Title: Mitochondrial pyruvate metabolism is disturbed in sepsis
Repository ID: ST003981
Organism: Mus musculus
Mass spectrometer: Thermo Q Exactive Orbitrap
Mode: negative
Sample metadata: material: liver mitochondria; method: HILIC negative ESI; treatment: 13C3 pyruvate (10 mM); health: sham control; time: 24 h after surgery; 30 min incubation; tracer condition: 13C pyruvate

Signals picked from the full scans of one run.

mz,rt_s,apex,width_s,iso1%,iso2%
296.229,1743,7.9e5,13,-,-
347.231,1743,5.6e5,19,-,-
475.317,1743,5.6e5,18,-,-
199.170,1744,6.6e6,13,12,-
221.154,1744,1.5e6,13,-,-
465.332,1744,1.7e6,17,29,-
441.295,1744,1.7e6,15,23,-
433.306,1746,2.0e6,13,23,-
336.252,1746,1.2e6,55,-,-
425.300,1748,9.0e6,14,23,3
493.327,1748,5.6e5,21,-,-
400.305,1749,4.8e5,30,-,-
401.256,1749,1.2e6,16,21,32
340.247,1749,1.0e6,17,-,-
279.162,1750,6.9e5,11,-,-
310.175,1750,9.2e6,3,-,-
234.113,1750,7.8e5,14,-,-
313.236,1750,5.6e5,14,-,-
268.227,1751,1.5e6,15,-,-
258.206,1751,5.2e5,14,-,-
328.247,1753,5.4e6,15,20,-
284.221,1753,4.7e6,16,17,-
330.226,1753,1.5e6,19,-,-
278.222,1753,7.6e5,13,-,-
488.348,1754,5.7e5,16,-,-
325.284,1754,4.6e5,14,-,-
100.933,1754,1.0e7,4,-,-
505.256,1754,5.0e5,12,-,-
371.289,1755,7.9e6,11,23,-
427.280,1755,2.9e6,16,25,-
247.169,1755,1.2e6,16,-,-
385.305,1756,1.2e6,18,24,-
305.171,1756,8.0e5,12,-,-
367.294,1756,5.5e5,34,-,-
403.235,1756,5.3e5,14,-,-
252.159,1757,1.9e6,15,-,-
334.237,1757,1.8e6,13,23,-
441.332,1757,6.4e5,20,-,-
312.170,1757,4.7e6,6,-,-
447.321,1757,7.7e5,13,-,-
400.288,1757,4.8e5,16,-,-
365.279,1759,2.1e6,33,23,-
412.268,1759,1.3e6,16,23,-
319.226,1761,2.1e6,12,24,-
451.305,1761,1.0e6,14,36,-
225.176,1761,7.0e5,11,-,-
293.211,1763,1.4e6,13,-,-
386.289,1763,4.1e6,14,-,-
270.206,1763,1.3e6,17,-,-
481.256,1763,6.2e5,11,-,-
309.253,1763,4.5e5,21,-,-
370.277,1765,8.5e5,28,-,-
387.292,1765,8.8e5,14,-,-
401.337,1765,6.6e5,28,-,-
269.211,1766,4.3e6,13,16,-
199.170,1766,1.2e7,13,12,-
369.274,1766,4.1e6,28,-,-
211.170,1766,6.3e5,16,-,-
297.242,1768,2.5e6,16,20,-
491.348,1768,5.4e5,36,-,-
536.406,1769,6.1e5,26,-,-
414.332,1769,5.4e5,20,-,-
257.211,1770,5.4e5,15,-,-
357.273,1770,3.6e6,14,21,-
595.288,1771,1.2e6,11,28,-
451.352,1771,7.0e5,26,-,-
341.125,1772,1.7e6,45,-,-
211.153,1772,1.1e6,16,-,-
250.144,1772,4.5e6,14,18,-
213.185,1772,2.3e6,16,16,-
449.300,1772,1.9e6,14,28,-
366.263,1772,7.3e5,21,-,-
485.278,1773,1.0e7,11,22,4
337.284,1773,1.5e6,16,-,-
297.278,1773,5.0e5,64,-,-
359.252,1774,7.1e5,16,-,-
568.268,1776,1.4e6,13,35,-
321.241,1776,5.9e5,14,-,-
380.326,1776,5.3e5,15,-,-
529.304,1776,4.5e6,11,22,-
545.270,1776,5.1e5,13,-,-
237.185,1777,3.0e6,13,18,-
295.201,1777,1.5e6,23,20,-
421.378,1777,4.9e5,25,-,-
507.272,1778,1.0e7,12,25,4
320.305,1778,1.1e6,17,-,-
262.180,1778,7.1e5,18,-,-
168.175,1778,6.8e5,14,-,-
555.272,1778,1.4e7,12,30,6
573.331,1778,2.4e6,11,29,-
544.267,1778,1.8e6,13,-,-
352.247,1778,1.6e6,14,23,-
531.272,1778,1.4e6,12,36,-
479.384,1779,6.4e5,18,-,-
272.222,1780,2.8e6,12,19,-
617.357,1780,1.3e6,10,29,-
430.327,1780,1.1e6,35,23,-
421.305,1780,1.0e6,18,27,-
432.220,1781,2.9e6,11,25,-
362.252,1781,2.2e6,17,21,-
